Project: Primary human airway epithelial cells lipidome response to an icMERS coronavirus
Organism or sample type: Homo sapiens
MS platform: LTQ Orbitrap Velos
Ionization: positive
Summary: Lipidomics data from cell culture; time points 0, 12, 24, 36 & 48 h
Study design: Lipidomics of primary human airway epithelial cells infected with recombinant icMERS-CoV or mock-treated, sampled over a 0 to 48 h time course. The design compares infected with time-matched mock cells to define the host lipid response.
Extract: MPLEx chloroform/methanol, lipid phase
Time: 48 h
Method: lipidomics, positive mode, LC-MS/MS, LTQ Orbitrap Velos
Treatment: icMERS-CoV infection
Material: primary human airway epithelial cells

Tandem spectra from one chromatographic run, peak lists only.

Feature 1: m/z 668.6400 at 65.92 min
(312.2962,1000) (311.2932,748) (313.2993,389) (668.6415,217)

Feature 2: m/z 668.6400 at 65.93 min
(312.3443,1000) (311.3503,850) (650.7755,374) (313.3243,277) (357.4095,53) (356.3994,34)

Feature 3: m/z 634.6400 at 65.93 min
(265.2704,1000) (264.2671,705) (266.2735,343) (283.2807,213) (268.2984,158) (282.2776,151) (616.6327,132) (253.2704,120) (252.2670,102) (284.2835,78) (254.2739,38) (293.3011,36) (95.0850,30)

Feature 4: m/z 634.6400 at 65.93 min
(616.7573,1000) (265.3066,346) (264.3125,252) (604.7476,146) (615.9725,133) (266.3153,128) (268.3274,39) (283.3107,32) (617.6871,32)

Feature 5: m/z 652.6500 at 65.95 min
(297.2772,1000) (311.2927,920) (634.6893,307) (324.3605,96) (368.3867,86) (352.3912,85) (340.3554,80) (300.2885,74) (283.2614,67) (325.3069,65) (282.2773,51) (286.2726,42) (396.4144,41) (95.0850,38) (616.6750,35)

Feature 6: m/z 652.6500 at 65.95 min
(634.7879,1000) (297.3048,336) (311.3465,331) (635.6982,174) (616.8045,86) (633.9044,74) (370.3756,43) (369.3426,42) (325.3660,33)

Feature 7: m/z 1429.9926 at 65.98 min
(825.9149,1000) (827.6567,999) (1412.2527,957) (581.6965,868) (1175.8336,817) (1383.3217,811) (840.8822,765) (882.6302,695) (832.5905,662) (1330.3492,605) (826.9489,568) (428.4393,542) (1271.4196,522) (1196.4083,512) (853.6292,509) (688.9131,503) (842.8485,494) (1049.0695,487) (723.7305,485) (1344.9406,484) (790.8365,466) (868.6577,457) (877.7373,415) (577.7714,410) (1260.2556,409) (549.7653,401) (964.1361,380) (1066.1448,375) (881.5464,374) (1318.4203,361) (550.4406,355) (865.6198,347) (852.6637,344) (845.5885,335) (854.9243,331) (1327.1802,328)

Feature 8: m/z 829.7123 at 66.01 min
(183.9939,1000) (688.7185,819) (811.8210,473) (573.5651,122) (770.7273,79) (184.9686,68) (687.7734,56) (601.5446,50) (644.6818,48)

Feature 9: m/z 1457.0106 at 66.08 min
(1439.1897,1000) (870.8436,434) (1440.3529,370) (1074.8521,319) (1294.5654,285) (802.7572,272) (1397.8586,256) (866.6488,256) (878.8005,238) (676.6453,236) (1175.2155,233) (1190.2654,231) (857.6813,222) (832.0291,220) (992.0126,213) (897.6182,210) (976.8141,207) (1248.6292,205) (881.6853,203) (788.2698,202) (578.6057,193) (606.6528,185) (889.5330,171) (1159.2352,164) (949.1329,159) (698.5103,155) (869.8710,151) (1382.3394,148) (331.0231,145) (919.7997,145) (435.3422,144) (853.8621,142) (867.7075,139) (710.7729,137) (1273.2292,121) (865.8624,121)

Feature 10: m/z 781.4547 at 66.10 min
(407.4237,1000) (389.4404,454) (764.3530,327) (339.9981,149) (390.3164,39) (408.1401,33) (763.1254,33) (391.4251,30)

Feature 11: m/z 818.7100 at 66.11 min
(184.0284,1000) (633.6545,492) (800.7980,246) (185.0269,185) (677.8069,65) (186.0579,33) (632.6423,31)

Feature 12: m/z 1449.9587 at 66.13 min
(875.6003,1000) (849.5978,926) (876.6155,756) (850.5977,680) (601.6289,365) (575.6085,364) (602.6352,247) (576.6058,241) (847.6082,219) (877.6333,207) (878.6125,156) (848.6335,149) (603.6421,89) (903.7224,82) (821.5765,78) (904.7107,65) (574.7020,62) (822.6071,61) (573.5883,59) (604.6680,50) (831.7108,46) (857.6490,46) (832.6853,38) (547.7085,33) (858.6261,30) (630.6605,30)

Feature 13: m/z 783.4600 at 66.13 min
(407.4455,1000) (409.4445,927) (723.5582,792) (408.4654,617) (765.9019,565) (391.4036,552) (724.5765,504) (766.5834,484) (389.4314,454) (392.3411,417) (390.4138,364) (764.9832,216) (393.2860,187) (342.0924,185) (340.0139,185) (599.6029,119) (183.9822,88) (341.0194,83) (642.6644,78) (600.7327,78) (739.6359,53)

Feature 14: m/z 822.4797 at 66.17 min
(763.6509,1000) (804.9374,491) (548.7340,227) (184.1404,205) (521.4088,174) (642.7433,154) (805.7598,148) (681.8013,146) (779.7185,98) (523.5843,95) (549.7020,94) (745.3251,87) (605.6610,85) (551.7468,80) (804.0552,79) (460.4690,73) (794.9957,66) (778.6473,65) (577.7166,57) (787.7527,57) (766.9279,52) (698.8201,49) (639.7169,46) (609.5267,41) (509.7665,40) (555.4606,38) (724.6082,37) (537.7888,36) (700.8207,36) (264.2993,36) (672.7286,35) (535.7896,35) (380.3732,33) (568.4254,32) (660.9027,32) (436.4832,31)

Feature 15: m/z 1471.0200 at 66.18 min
(853.5198,1000) (871.6337,958) (879.6843,889) (899.6542,757) (897.6542,684) (868.8285,455) (1454.0980,384) (1450.4797,379) (1108.8990,279) (886.6456,266) (905.7185,266) (573.7414,260) (869.5665,254) (1435.7529,211) (896.5718,201) (1357.6799,187) (597.5139,182) (601.6699,181) (1406.9663,172) (1393.3466,168) (1339.4355,158) (1105.1985,148) (880.8479,145) (743.3790,143) (1133.3989,143) (1452.0062,142) (1006.9872,138) (843.6542,136) (851.7058,134) (842.3019,130) (1334.0958,128) (575.5707,127) (912.7371,115) (1453.1843,114) (854.4249,111) (624.6361,111)

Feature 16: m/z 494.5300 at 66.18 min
(439.2789,1000) (476.4988,479)

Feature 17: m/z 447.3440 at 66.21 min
(289.1454,1000) (141.0299,647) (307.2803,272) (85.1069,199) (99.0873,150) (431.1824,80) (429.5192,56) (149.0517,55) (288.1117,44)

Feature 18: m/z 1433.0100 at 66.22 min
(1023.6489,1000) (872.5795,425) (1415.3993,420) (828.6693,328) (969.4287,283) (859.9777,280) (858.6270,266) (1170.3475,260) (896.9822,258) (850.5520,241) (1373.3387,231) (846.7700,212) (1137.9241,208) (1149.7745,203) (548.2438,201) (625.4829,175) (1356.6740,170) (854.8031,164) (831.7871,154) (934.8734,146) (741.1172,146) (830.6626,139) (1414.5720,137) (907.0410,133) (1212.0005,126) (1379.9904,124) (789.6459,121) (857.6234,112) (829.6840,112) (1397.5706,111) (1290.2377,104) (1205.0234,98) (1035.0229,96) (1364.1130,94) (841.5388,94) (563.1957,90)

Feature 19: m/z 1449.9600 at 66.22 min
(875.5830,1000) (849.5930,875) (575.6099,352) (601.6083,330) (847.5454,243) (877.6166,196) (603.6123,85) (573.5636,80) (903.6184,72) (821.5933,68) (848.9292,60) (831.7299,43) (857.6028,35)

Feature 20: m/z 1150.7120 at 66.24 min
(899.7167,1000) (587.3945,712) (977.7014,638) (325.2552,585) (353.3159,530) (429.2560,452) (691.4834,438) (665.5491,342) (821.6135,326) (1133.1296,318) (483.2526,316) (548.3909,299) (561.4381,297) (562.3870,293) (1132.3898,281) (457.2935,265) (637.3580,259) (564.5528,242) (379.3837,232) (769.6045,220) (521.4130,214) (552.5143,169) (559.4459,168) (563.4687,160) (443.3373,159) (546.5079,155) (538.2701,154) (522.4603,140) (549.3813,138) (1108.3398,136) (588.3647,134) (547.3958,130) (540.4957,126) (599.6113,118) (524.3255,111) (868.7126,111)

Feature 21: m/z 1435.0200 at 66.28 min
(1416.8824,1000) (860.6615,768) (859.6648,595) (1117.7820,577) (949.0471,532) (603.7968,531) (862.5040,530) (1376.7777,522) (834.7501,427) (1044.8132,423) (971.8945,384) (1417.6119,365) (1391.2388,348) (1136.0948,335) (863.7180,297) (601.6804,294) (997.2236,273) (574.7747,254) (1418.2356,246) (588.7970,246) (714.6254,226) (915.4832,225) (840.6320,223) (875.9807,221) (1039.0658,217) (1273.0751,216) (1117.1735,201) (958.9625,197) (1419.4242,187) (295.2404,186) (776.4833,181) (1322.5345,181) (1179.8540,181) (1137.2281,174) (850.7837,172) (805.7029,171)

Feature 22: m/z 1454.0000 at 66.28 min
(877.6326,1000) (879.5566,900) (851.6888,822) (850.6237,646) (865.5168,644) (852.6263,553) (876.6442,481) (878.6693,477) (576.6548,333) (577.7009,275) (849.5869,271) (602.7513,252) (893.6951,227) (575.6682,219) (605.8148,194) (604.7073,191) (881.6552,164) (875.5553,153) (603.6846,147) (847.9285,146) (1436.4468,146) (853.6226,136) (880.6495,134) (905.8304,119) (823.4093,111) (1435.6976,94) (894.8335,78) (601.7930,77) (824.8228,76) (1307.3190,71) (574.6736,69) (524.3436,67) (860.7285,67) (1137.7611,67) (1294.1158,61) (789.7054,57)

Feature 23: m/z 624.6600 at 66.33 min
(356.4280,1000) (606.7556,730) (300.3358,716) (605.8311,164) (368.4358,62) (607.7256,50) (588.7873,48) (480.6508,47) (357.3630,46) (324.3238,43) (494.7076,42) (508.7118,40) (301.3345,31)

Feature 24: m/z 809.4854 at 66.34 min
(184.0722,1000) (146.9807,419) (626.5093,189) (604.5328,175) (624.6498,140) (626.5806,114) (766.5852,99) (164.0077,91) (120.9648,76) (202.2303,75) (562.9987,75) (533.8353,73) (99.0999,68) (246.9092,65) (185.0771,60) (321.9982,59) (135.1151,59) (420.7903,59) (387.2836,58) (276.3403,58) (251.1135,58) (551.7810,57) (148.8694,56) (108.1233,54) (92.0032,53) (396.9869,51)

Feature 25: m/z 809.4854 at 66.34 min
(750.6202,1000) (766.6172,334) (791.8110,319) (626.7027,131) (749.7465,126) (790.9581,101) (419.4342,100) (753.6917,96) (391.2031,66) (767.7389,66) (420.4300,60) (629.7448,59) (792.7444,51) (184.1309,50) (453.3138,43) (390.2994,42) (685.8594,36) (515.5071,36) (751.6298,35) (765.4677,34) (652.5896,34) (497.5156,32) (668.7710,32) (418.5097,32)

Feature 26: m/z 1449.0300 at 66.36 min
(875.6570,1000) (849.5408,697) (874.7758,411) (848.5430,335) (847.5665,312) (876.5607,311) (601.6416,252) (575.5479,222) (576.6511,180) (873.5771,169) (850.5419,167) (599.5878,140) (602.6047,127) (854.6342,119) (902.6202,116) (821.4705,105) (877.6116,105) (855.6077,104) (573.6835,97) (600.5692,97) (868.7085,89) (901.6001,73) (1431.3583,63) (603.8152,62) (1066.9540,56) (822.5273,51) (903.6605,49) (1432.2333,46) (1197.2271,46) (829.5021,42) (862.9001,42) (681.8986,40) (798.3719,40) (1205.1406,39) (978.2261,38) (1167.8475,36)

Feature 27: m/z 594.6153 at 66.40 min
(295.3394,1000) (267.3004,917) (576.7416,668) (323.3751,548) (239.2577,362) (328.3923,163) (300.3680,138) (577.6676,86) (310.3568,67) (309.3663,58) (272.2967,53) (324.3488,47)

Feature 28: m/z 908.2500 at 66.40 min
(149.0438,1000) (359.0258,862) (285.0078,725) (221.0828,695) (225.0413,684) (299.0595,653) (239.0934,534) (361.0241,452) (341.0154,429) (355.0663,425) (281.0494,385) (360.0268,329) (167.0545,285) (356.0669,239) (300.0608,234) (343.0147,220) (301.0569,194) (222.0828,181) (357.0674,179) (286.0089,170) (226.0423,159) (287.0054,147) (227.0368,133) (342.0170,129) (241.0914,128) (283.0489,125) (418.9946,123) (223.0796,121) (402.9814,114) (150.0423,111) (240.0941,104) (344.9725,99) (282.0516,95) (345.9711,94) (151.0412,94) (346.9718,88)

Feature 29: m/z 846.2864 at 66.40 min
(184.0722,1000) (221.0829,927) (225.0415,790) (239.0933,584) (149.0440,509) (299.0598,430) (281.0494,300) (295.1011,289) (167.0544,148) (185.0759,120) (369.1195,117) (355.0672,111) (207.0307,76) (313.1114,56) (359.0264,35) (147.0647,33) (186.0765,32) (285.0070,31) (209.0109,31)

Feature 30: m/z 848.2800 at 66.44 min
(221.0830,1000) (225.0417,970) (149.0441,735) (239.0935,680) (299.0600,437) (295.1011,282) (222.0833,256) (281.0497,236) (226.0416,230) (227.0378,219) (167.0544,209) (223.0796,208) (300.0605,175) (241.0898,161) (240.0943,160) (301.0572,147) (184.0723,130) (296.0996,95) (297.0982,93) (355.0680,91) (151.0410,81) (283.0480,80) (369.1174,77) (282.0512,76) (150.0428,67) (147.0646,63) (207.0307,62) (357.0655,55) (313.1147,53) (371.1197,47) (209.0096,40) (285.0050,32) (356.0662,31)

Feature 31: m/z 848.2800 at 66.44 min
(221.0487,1000) (369.1458,969) (295.0823,932) (371.1317,742) (831.2566,644) (370.1359,553) (297.0835,456) (296.0853,417) (281.0501,352) (223.0733,306) (206.9991,305) (222.0103,303) (283.0287,156) (445.1140,119) (209.1613,110) (282.1260,110) (208.0569,110) (829.9202,102) (443.2461,101) (830.5377,96) (444.1230,85) (741.1539,73) (519.2781,60) (789.8287,60) (788.6387,52) (667.3041,48) (593.1859,47) (191.0637,44) (591.8167,42) (684.3264,41) (183.9911,36) (517.3894,32) (225.0855,30) (518.2290,30)

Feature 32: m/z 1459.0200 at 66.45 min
(1441.5707,1000) (1357.2014,674) (868.8202,641) (898.2736,638) (866.2600,526) (575.7062,518) (858.0259,508) (1328.9457,504) (574.5470,503) (854.7700,501) (1120.0812,490) (1337.1168,470) (1287.1669,462) (1399.4272,433) (910.8730,415) (870.8892,407) (1315.4814,404) (886.1683,386) (872.8135,385) (884.9763,380) (1440.8759,365) (1324.1501,358) (617.4684,341) (1141.4236,329) (994.9049,322) (685.0331,322) (1227.0818,307) (840.6829,271) (1428.0073,265) (573.7352,260) (448.2681,248) (557.3651,247) (993.0945,242) (548.6187,240) (855.7220,231) (959.9001,230)

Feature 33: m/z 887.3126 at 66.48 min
(868.8947,1000) (869.9755,941) (184.0455,319) (702.8958,171) (827.9037,149) (871.0220,145) (828.6552,136) (575.6691,129) (615.6590,100) (760.4923,95) (756.7365,92) (851.1150,85) (826.7986,82) (846.0586,80) (843.4152,75) (852.0785,74) (770.8864,71) (602.6002,67) (643.8289,66) (830.0200,66) (577.6906,65) (832.0332,64) (475.5438,61) (767.9441,60) (857.0964,58) (627.7257,58) (852.8989,58) (629.6951,55) (604.6254,54) (732.8254,52) (834.2821,52) (769.5348,51) (458.5093,51) (605.4575,50) (563.5812,50) (844.8767,49)

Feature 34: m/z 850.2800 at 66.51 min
(221.0829,1000) (225.0414,902) (149.0440,792) (239.0934,710) (227.0373,518) (223.0793,496) (222.0836,447) (299.0594,354) (184.0718,338) (241.0897,318) (226.0415,316) (301.0568,294) (151.0404,247) (300.0609,242) (281.0490,210) (240.0941,208) (274.9660,192) (167.0543,190) (283.0475,189) (295.1009,185) (297.0969,183) (150.0430,152) (282.0500,148) (576.4989,136) (296.1024,132) (228.0404,130) (302.0602,106) (207.0293,99) (357.0652,91) (371.1149,90) (224.0808,77) (369.1123,70) (667.6323,64) (356.0634,62) (204.0900,58) (686.9406,57)

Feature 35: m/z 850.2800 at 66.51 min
(371.1258,1000) (297.0679,774) (295.0724,731) (833.2054,715) (221.0241,670) (576.5365,616) (296.0707,596) (223.0993,591) (370.1696,551) (369.0974,502) (222.0028,500) (372.1257,445) (206.9727,357) (373.1437,307) (790.7391,306) (208.9660,283) (791.7738,273) (283.0307,263) (298.0687,235) (575.6571,207) (281.0846,203) (299.0656,182) (831.9662,157) (224.9492,156) (282.0750,146) (224.0629,121) (208.0430,110) (445.2976,90) (519.4330,85) (446.2186,81) (444.5102,75) (520.1953,68) (447.2623,64) (807.7200,59) (285.0922,59) (789.7773,58)

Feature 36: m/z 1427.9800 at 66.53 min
(852.5953,1000) (851.6620,628) (853.6941,461) (823.6516,432) (824.5364,406) (850.5264,396) (849.5260,389) (879.6914,353) (576.6586,333) (825.7291,312) (549.5995,228) (877.5691,210) (878.5939,202) (605.8649,194) (604.7355,161) (578.7097,158) (550.5730,149) (577.4760,136) (1174.0573,109) (1146.0499,104) (1410.4154,103) (708.6987,102) (1373.1835,94) (1200.9838,86) (1324.9352,83) (867.4547,72) (871.7617,72) (1253.1614,70) (1187.8977,68) (881.0786,63) (700.6261,57) (587.3835,55) (1065.9669,54) (522.6827,51) (789.9235,45) (805.4656,44)

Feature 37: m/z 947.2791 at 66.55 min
(928.9700,1000) (929.9670,837) (815.7734,366) (911.5901,269) (912.5249,257) (887.9371,191) (816.8558,184) (873.7386,184) (883.9739,159) (886.9413,148) (604.7035,134) (704.7242,117) (930.9316,102) (673.9186,102) (871.2058,101) (826.7474,89) (889.8812,88) (901.0242,86) (830.7343,85) (800.7146,82) (357.2455,77) (699.6694,77) (862.8636,76) (789.6230,76) (581.8314,75) (401.2161,75) (938.3123,74) (633.8416,73) (660.7294,72) (857.7517,72) (603.7081,69) (801.7924,65) (889.0155,63) (613.7975,62) (761.6580,62) (811.9668,62)

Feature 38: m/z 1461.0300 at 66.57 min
(575.6259,1000) (886.7717,746) (576.5737,647) (885.7584,570) (1443.1346,496) (871.7903,421) (858.4927,408) (872.5964,380) (868.5719,326) (1401.2849,243) (887.5691,241) (705.0397,218) (603.7793,212) (913.7416,204) (1083.0896,179) (862.4601,177) (900.8246,176) (958.8751,174) (1190.4990,167) (847.3712,166) (826.8944,162) (899.7396,152) (723.5930,150) (941.9924,146) (1002.8214,135) (840.6854,135) (547.5527,127) (1443.7736,125) (1425.5215,113) (589.7667,112) (1342.2543,110) (1191.9108,109) (1206.7954,109) (871.1277,109) (309.3385,108) (563.2414,107)

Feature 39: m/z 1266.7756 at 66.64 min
(665.5886,1000) (1250.4302,959) (705.9720,802) (627.5020,789) (1249.4960,721) (1027.9652,678) (955.2926,625) (663.5195,620) (657.6188,566) (664.4753,531) (707.5410,519) (691.6588,507) (680.6169,506) (652.5178,480) (683.7386,454) (581.2815,444) (1172.9044,418) (681.5604,417) (982.1179,412) (628.4957,409) (448.4275,399) (417.6565,383) (1136.0522,370) (1207.9678,358) (1046.1202,354) (1061.8794,343) (679.7037,311) (662.3527,310) (641.4788,305) (1197.1104,285) (555.1842,277) (1012.6748,266) (587.5045,262) (985.2799,258) (312.2658,257) (1205.3966,251)

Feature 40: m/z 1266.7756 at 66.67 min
(1249.1730,1000) (664.5814,964) (680.5894,947) (706.5896,660) (663.6711,398) (1231.4453,368) (651.5117,336) (1223.5170,314) (666.5891,313) (1250.0558,288) (679.6797,277) (1248.3092,265) (690.5018,248) (1246.6810,234) (662.6196,216) (660.6162,215) (1162.2388,211) (891.9917,209) (684.7711,205) (605.7282,198) (753.8195,189) (692.7098,188) (905.0192,185) (369.4539,183) (643.6403,175) (640.5493,175) (1042.1609,175) (678.4926,159) (972.8132,157) (1232.5833,151) (667.6323,148) (637.4410,146) (902.0129,141) (355.1790,139) (828.9723,134) (1159.1715,133)
